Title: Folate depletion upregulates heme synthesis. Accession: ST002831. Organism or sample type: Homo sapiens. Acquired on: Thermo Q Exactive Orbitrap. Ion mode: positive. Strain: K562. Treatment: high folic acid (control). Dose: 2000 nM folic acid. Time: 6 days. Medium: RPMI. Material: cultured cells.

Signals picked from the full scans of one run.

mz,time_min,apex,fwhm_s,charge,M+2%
243.158,13.03,4.0e5,22,2,-
393.078,13.03,2.2e5,22,-,-
494.108,13.03,1.5e5,17,-,-
455.082,13.10,5.4e5,13,1,-
988.411,13.10,3.0e5,22,-,-
933.778,13.14,3.0e5,13,-,-
934.002,13.14,2.4e5,11,-,-
161.129,13.18,8.8e5,20,1,-
229.119,13.18,2.0e5,26,-,-
137.065,13.18,1.9e5,15,-,-
934.889,13.18,1.0e5,9,-,-
144.102,13.21,5.0e5,22,-,-
157.170,13.21,2.6e5,79,-,-
884.527,13.21,1.5e5,7,-,-
989.586,13.21,1.1e5,11,-,-
155.082,13.25,5.2e5,28,-,-
185.092,13.25,2.0e5,37,-,-
72.081,13.25,1.5e5,85,-,-
335.145,13.25,1.4e5,59,-,-
933.890,13.28,2.0e5,11,-,-
189.087,13.28,2.0e5,31,-,-
137.077,13.32,5.9e5,31,-,-
137.065,13.32,4.2e5,17,-,-
137.028,13.32,1.8e5,20,-,-
661.517,13.32,1.5e5,15,-,-
779.337,13.36,3.4e5,17,-,-
659.749,13.39,1.1e6,41,-,-
714.977,13.39,7.3e5,31,-,-
612.695,13.39,6.2e5,31,-,-
612.624,13.39,3.7e5,39,-,-
933.667,13.39,1.7e5,9,-,-
572.117,13.39,1.4e5,17,-,-
857.671,13.39,1.3e5,13,-,-
714.727,13.43,1.4e6,37,-,-
714.560,13.43,1.3e6,37,-,-
659.595,13.43,5.7e5,26,-,-
612.767,13.43,5.4e5,33,-,-
612.981,13.43,2.3e5,33,-,-
316.189,13.43,1.4e5,74,-,-
488.686,13.43,1.2e5,15,-,-
714.644,13.47,1.4e6,35,-,-
659.903,13.47,1.2e6,22,-,-
138.068,13.47,5.8e5,35,1,-
779.793,13.47,3.8e5,26,-,-
715.145,13.47,2.7e5,33,-,-
857.169,13.47,1.4e5,15,-,-
779.247,13.47,1.2e5,13,-,-
934.001,13.47,1.2e5,9,-,-
659.826,13.50,1.2e6,24,-,-
715.061,13.50,5.6e5,22,-,-
137.066,13.50,5.6e5,26,-,-
612.838,13.50,5.0e5,33,-,-
612.552,13.50,4.0e5,22,2,-
612.910,13.50,3.1e5,44,-,-
857.271,13.50,2.9e5,22,-,-
988.646,13.50,2.7e5,7,-,-
857.471,13.50,2.5e5,28,-,-
571.915,13.50,2.3e5,17,-,-
571.983,13.50,1.7e5,26,-,-
952.410,13.50,1.3e5,11,3,-
304.066,13.54,1.2e6,11,1,-
659.672,13.54,1.1e6,26,-,-
360.033,13.54,9.7e5,9,1,-
714.477,13.54,9.3e5,33,3,-
234.077,13.54,7.8e5,17,-,-
289.139,13.54,6.0e5,26,-,-
779.428,13.54,6.0e5,24,-,-
779.519,13.54,5.7e5,39,-,-
660.057,13.54,5.7e5,31,-,-
367.135,13.54,5.7e5,11,-,-
714.393,13.54,3.8e5,37,-,-
286.056,13.54,3.5e5,13,-,-
857.370,13.54,3.3e5,24,-,-
555.147,13.54,3.1e5,9,-,-
665.129,13.54,3.1e5,11,-,-
857.571,13.54,3.0e5,20,-,-
660.134,13.54,3.0e5,33,-,-
779.883,13.54,2.7e5,17,-,-
952.521,13.54,2.4e5,13,-,-
250.051,13.54,1.7e5,17,-,-
330.073,13.54,1.6e5,15,-,-
212.056,13.54,1.5e5,13,-,-
261.121,13.54,1.4e5,28,-,-
659.980,13.57,5.8e5,35,-,-
779.610,13.57,5.7e5,37,-,-
366.041,13.57,4.0e5,15,-,-
276.071,13.57,3.5e5,13,-,-
659.518,13.57,2.3e5,26,-,-
262.051,13.57,2.1e5,13,-,-
779.975,13.57,2.0e5,15,-,-
258.061,13.57,1.9e5,13,-,-
382.005,13.57,1.6e5,9,-,-
194.045,13.57,1.6e5,13,-,-
388.023,13.57,1.3e5,15,-,-
401.051,13.57,1.2e5,11,-,-
360.024,13.57,1.2e5,13,-,-
714.894,13.61,9.2e5,35,-,-
779.701,13.61,5.2e5,35,-,-
779.246,13.61,1.8e5,11,-,-
660.211,13.61,1.7e5,15,-,-
137.066,13.65,4.2e5,22,-,-
255.098,13.65,2.7e5,37,-,-
215.103,13.65,1.3e5,39,-,-
137.029,13.65,1.3e5,15,-,-
933.611,13.65,1.1e5,11,-,-
857.671,13.68,1.8e5,11,-,-
216.632,13.68,1.1e5,22,-,-
137.077,13.72,3.0e5,17,-,-
952.634,13.76,1.4e5,13,-,-
613.053,13.79,1.1e5,11,-,-
612.480,13.87,1.1e5,20,-,-
129.102,13.94,2.8e5,20,-,-
225.052,13.94,1.4e5,26,-,-
317.062,13.98,4.5e5,15,1,-
137.104,13.98,4.2e5,20,-,-
84.081,13.98,2.9e5,22,-,-
169.095,13.98,2.5e5,20,-,-
191.077,13.98,1.8e5,20,-,-
226.086,13.98,1.5e5,20,-,-
358.201,13.98,1.4e5,20,-,-
155.127,14.01,6.7e5,20,-,-
355.155,14.01,2.5e5,105,-,-
991.248,14.05,1.2e5,11,-,-
236.897,14.30,1.2e5,33,-,-
202.922,14.34,2.2e5,50,-,-
136.950,14.34,1.1e5,37,-,-
175.110,14.38,7.3e5,24,-,-
70.065,14.38,2.4e5,11,-,-
215.223,14.38,1.6e5,341,-,-
428.251,14.38,1.1e5,15,-,-
175.107,14.41,3.5e5,24,-,-
175.181,14.41,1.9e5,11,-,-
234.186,14.41,1.4e5,282,-,-
253.097,14.41,1.1e5,41,-,-
660.134,14.41,1.0e5,11,-,-
203.223,14.45,1.9e5,251,-,-
245.113,14.45,1.7e5,26,-,-
218.187,14.48,6.2e5,76,1,-
387.211,14.48,1.6e5,22,-,-
279.159,14.48,1.4e5,323,-,-
109.101,14.48,1.2e5,470,-,-
116.071,14.52,1.1e6,26,1,-
213.066,14.52,2.9e5,22,-,-
219.109,14.52,2.7e5,22,-,-
258.110,14.52,2.4e5,13,-,-
235.048,14.52,2.2e5,26,-,-
159.117,14.52,1.4e5,98,-,-
114.103,14.52,1.3e5,28,-,-
159.096,14.52,1.3e5,26,-,-
349.231,14.56,1.5e6,17,1,-
175.111,14.56,1.3e6,15,-,-
386.207,14.56,1.2e6,22,-,-
393.195,14.56,2.7e5,17,-,-
409.159,14.56,1.5e5,17,-,-
155.107,14.56,1.4e5,474,-,-
241.065,14.56,1.3e5,28,-,-
431.141,14.56,1.3e5,11,-,-
198.105,14.56,1.1e5,20,-,-
130.098,14.59,1.4e6,30,-,-
219.083,14.59,7.2e5,24,-,-
175.126,14.59,7.0e5,22,-,-
371.213,14.59,7.0e5,15,-,-
137.071,14.59,5.7e5,20,-,-
157.109,14.59,3.2e5,28,-,-
175.182,14.59,3.2e5,20,-,-
175.134,14.59,2.1e5,26,-,-
179.091,14.59,1.9e5,26,-,-
175.103,14.59,1.7e5,15,-,-
231.077,14.59,1.1e5,24,-,-
197.101,14.63,1.4e6,26,-,-
177.123,14.63,6.5e5,28,-,-
254.093,14.63,3.1e5,26,-,-
387.178,14.63,1.8e5,13,-,-
415.177,14.63,1.4e5,15,-,-
275.040,14.63,1.1e5,24,-,-
184.124,14.67,1.6e5,22,-,-
319.030,14.67,1.1e5,17,-,-
213.075,14.67,1.1e5,20,-,-
252.163,14.74,8.5e5,26,2,-
252.997,14.74,1.1e5,264,-,-
175.128,14.77,7.9e5,15,-,-
175.131,14.77,3.1e5,28,-,-
659.825,14.85,1.1e5,7,-,-
147.169,14.88,3.5e5,321,-,-
175.113,14.92,3.6e5,17,-,-
172.134,14.96,3.1e5,526,-,-
128.954,15.14,4.7e5,50,-,-
144.982,15.14,1.9e5,465,-,-
96.958,15.14,1.0e5,232,-,-
258.110,15.32,1.6e5,31,-,-
163.072,15.43,1.2e5,168,-,-
156.077,15.50,1.9e5,149,-,-
74.097,15.65,7.1e5,72,-,-
236.897,15.65,1.4e5,230,-,-
128.954,15.72,4.7e5,9,-,-
128.954,15.87,5.0e5,88,-,-
139.018,15.87,1.6e5,219,-,-
130.933,16.34,1.7e5,219,-,-
258.110,16.41,2.5e5,9,-,-
119.082,16.71,1.4e5,31,-,-
258.110,16.89,1.9e5,13,-,-
148.061,16.89,1.4e5,9,-,-
258.110,17.03,1.9e5,9,-,-
233.968,17.25,1.3e5,96,-,-
147.077,17.44,6.0e5,37,1,-
128.954,17.44,5.5e5,11,-,-
119.086,17.73,1.2e5,53,-,-
143.040,17.80,3.4e5,160,-,-
374.904,17.80,1.3e5,177,-,-
102.013,17.91,1.6e5,166,-,-
141.139,17.91,1.4e5,90,-,-
89.108,17.98,2.3e5,90,-,-
119.086,17.98,1.4e5,13,-,-
143.040,18.02,3.6e5,48,-,-
159.169,18.13,4.1e5,85,-,-
135.077,18.31,2.7e5,33,-,-
119.086,18.35,1.2e5,26,-,-
136.950,18.42,1.5e5,247,-,-
105.066,18.42,1.4e5,28,-,-
75.055,18.46,2.9e5,13,-,-
296.926,18.49,1.5e5,138,-,-
242.914,18.57,1.0e5,20,-,-
218.949,18.57,1.0e5,63,-,-
250.051,18.60,1.6e5,20,-,-
480.822,18.64,1.0e5,11,-,-
317.192,18.75,1.1e5,15,-,-
162.929,18.78,2.5e5,258,-,-
166.975,18.78,1.8e5,17,-,-
179.107,18.78,1.7e5,380,-,-
144.928,18.78,1.6e5,13,-,-
286.928,18.78,1.2e5,22,-,-
252.025,18.78,1.1e5,9,-,-
202.922,18.82,5.3e5,47,-,-
128.947,18.82,4.7e5,11,-,-
128.948,18.86,1.5e6,11,-,-
128.914,18.86,6.0e5,21,-,-
128.970,18.86,1.9e5,13,-,-
274.924,18.89,3.6e5,15,-,-
319.904,18.89,3.4e5,26,-,-
84.964,18.89,2.2e5,9,-,-
378.879,18.89,1.7e5,21,-,-
484.896,18.89,1.6e5,17,-,-
546.794,18.89,1.6e5,32,-,-
875.776,18.93,3.7e5,19,-,-
371.882,18.93,3.0e5,9,-,-
908.748,18.93,2.6e5,9,-,-
374.858,18.93,2.5e5,36,-,-
976.667,18.93,2.4e5,17,-,-
853.793,18.93,2.2e5,17,-,-
765.741,18.93,2.1e5,17,-,-
708.312,18.93,2.0e5,13,-,-
540.350,18.93,1.6e5,17,-,-
615.312,18.93,1.5e5,21,-,-
274.789,18.93,1.3e5,9,-,-
498.832,18.93,1.3e5,9,-,-
581.839,18.96,1.6e6,19,-,-
466.856,18.96,1.4e6,19,-,-
526.884,18.96,1.2e6,23,-,-
550.839,18.96,1.1e6,21,-,-
548.866,18.96,1.1e6,23,-,-
497.856,18.96,1.1e6,21,-,-
603.821,18.96,1.0e6,19,-,-
612.838,18.96,9.9e5,19,-,-
477.847,18.96,9.2e5,19,-,-
928.759,18.96,8.6e5,19,-,-
716.830,18.96,8.3e5,23,-,-
727.821,18.96,7.9e5,17,-,-
583.811,18.96,7.6e5,17,-,-
729.794,18.96,7.6e5,17,-,-
645.811,18.96,7.1e5,19,-,-
234.906,18.96,6.8e5,26,-,-
751.775,18.96,6.0e5,17,-,-
316.188,18.96,5.9e5,54,-,-
740.785,18.96,5.8e5,17,-,-
455.865,18.96,5.7e5,21,-,-
824.767,18.96,5.2e5,17,-,-
886.767,18.96,4.4e5,15,-,-
954.685,18.96,4.1e5,19,-,-
447.348,18.96,3.8e5,19,-,-
855.767,18.96,3.8e5,17,-,-
234.928,18.96,3.7e5,28,-,-
340.861,18.96,3.5e5,21,-,-
884.794,18.96,3.4e5,19,-,-
694.848,18.96,3.2e5,19,-,-
917.767,18.96,3.1e5,19,-,-
910.723,18.96,3.0e5,17,-,-
500.330,18.96,2.7e5,6,-,-
677.312,18.96,2.6e5,13,-,-
719.304,18.96,2.3e5,13,-,-
761.294,18.96,2.3e5,9,-,-
531.331,18.96,2.3e5,13,-,-
274.935,18.96,2.1e5,11,-,-
235.015,18.96,2.0e5,19,-,-
358.918,18.96,1.9e5,26,-,-
465.887,18.96,1.8e5,21,-,-
781.303,18.96,1.6e5,11,-,-
814.277,18.96,1.2e5,11,-,-
698.766,19.00,1.7e6,19,1,22
420.867,19.00,1.6e6,21,-,-
499.829,19.00,1.6e6,19,-,-
561.829,19.00,1.4e6,17,-,-
760.793,19.00,1.4e6,19,-,-
634.820,19.00,1.4e6,15,-,-
354.895,19.00,1.3e6,21,-,-
413.860,19.00,1.3e6,19,-,-
738.812,19.00,1.3e6,19,1,-
605.793,19.00,1.2e6,15,-,-
822.794,19.00,1.1e6,21,-,-
539.848,19.00,1.0e6,19,-,-
844.776,19.00,9.7e5,17,-,-
128.960,19.00,9.3e5,30,-,-
625.786,19.00,8.9e5,15,-,-
707.812,19.00,8.7e5,17,-,-
791.794,19.00,8.0e5,19,-,-
528.857,19.00,7.9e5,19,-,-
667.793,19.00,7.8e5,19,-,-
601.848,19.00,7.8e5,21,-,-
696.821,19.00,7.7e5,19,-,-
643.839,19.00,7.3e5,19,-,-
128.993,19.00,7.2e5,11,-,-
833.786,19.00,6.6e5,17,-,-
678.770,19.00,6.5e5,17,-,-
711.757,19.00,6.5e5,17,-,-
802.785,19.00,6.3e5,19,-,-
870.704,19.00,6.2e5,21,-,-
866.762,19.00,5.6e5,19,-,-
685.829,19.00,5.5e5,21,-,-
762.767,19.00,5.1e5,15,-,-
398.885,19.00,4.5e5,23,-,-
731.754,19.00,4.4e5,15,-,-
950.739,19.00,4.3e5,17,-,-
572.806,19.00,4.2e5,13,-,-
769.812,19.00,4.1e5,17,-,-
793.766,19.00,3.7e5,21,-,-
835.758,19.00,3.5e5,21,-,-
308.886,19.00,3.4e5,39,-,-
689.774,19.00,2.9e5,11,-,-
542.322,19.00,2.9e5,17,-,-
436.357,19.00,2.7e5,17,-,-
846.747,19.00,2.6e5,9,-,-
562.331,19.00,2.4e5,15,-,-
464.857,19.00,2.3e5,19,-,-
551.340,19.00,2.2e5,15,-,-
444.874,19.00,2.1e5,15,-,-
526.831,19.00,2.1e5,9,-,-
593.331,19.00,2.0e5,21,-,-
584.313,19.00,1.9e5,9,-,-
948.765,19.00,1.8e5,9,-,-
73.197,19.00,1.7e5,21,-,-
700.797,19.00,1.5e5,17,-,-
70.754,19.00,1.5e5,19,-,-
77.643,19.00,1.2e5,15,-,-
742.758,19.03,1.4e6,17,-,-
665.821,19.03,1.1e6,19,-,-
826.740,19.03,1.1e6,17,-,-
623.829,19.03,1.1e6,19,-,-
687.802,19.03,9.3e5,17,-,-
906.777,19.03,8.8e5,19,1,-
656.803,19.03,8.4e5,19,-,-
848.721,19.03,7.8e5,19,-,-
234.908,19.03,7.0e5,23,-,-
813.776,19.03,6.4e5,19,-,-
234.930,19.03,6.4e5,26,-,-
709.785,19.03,6.4e5,17,-,-
274.898,19.03,5.7e5,23,-,-
864.785,19.03,5.6e5,15,-,-
771.785,19.03,5.4e5,21,-,-
559.856,19.03,4.8e5,23,-,-
897.758,19.03,4.6e5,19,-,-
932.704,19.03,4.1e5,17,-,-
815.749,19.03,3.9e5,17,-,-
615.814,19.03,3.6e5,21,-,-
888.741,19.03,3.5e5,19,-,-
128.970,19.03,3.4e5,6,-,-
939.749,19.03,3.4e5,13,-,-
773.756,19.03,3.3e5,17,-,-
582.341,19.03,3.3e5,15,-,-
517.866,19.03,2.7e5,19,-,-
674.838,19.03,2.5e5,19,-,-
677.814,19.03,2.4e5,17,-,-
817.721,19.03,2.4e5,15,-,-
234.902,19.03,2.3e5,13,-,-
795.738,19.03,2.3e5,11,-,-
919.740,19.03,2.2e5,13,-,-
638.797,19.03,2.2e5,17,-,-
274.890,19.03,2.1e5,15,-,-
102.974,19.03,1.7e5,26,-,-
895.787,19.03,1.2e5,9,-,-
632.848,19.07,1.2e6,23,-,-
718.803,19.07,9.2e5,19,-,-
360.878,19.07,8.9e5,26,-,-
413.874,19.07,7.8e5,23,-,-
749.802,19.07,7.6e5,19,-,-
212.936,19.07,6.2e5,28,-,-
780.803,19.07,5.0e5,21,-,-
784.738,19.07,4.1e5,13,-,-
990.759,19.07,3.4e5,21,-,-
637.796,19.07,3.3e5,15,-,-
837.725,19.07,3.0e5,19,-,-
811.803,19.07,3.0e5,15,-,-
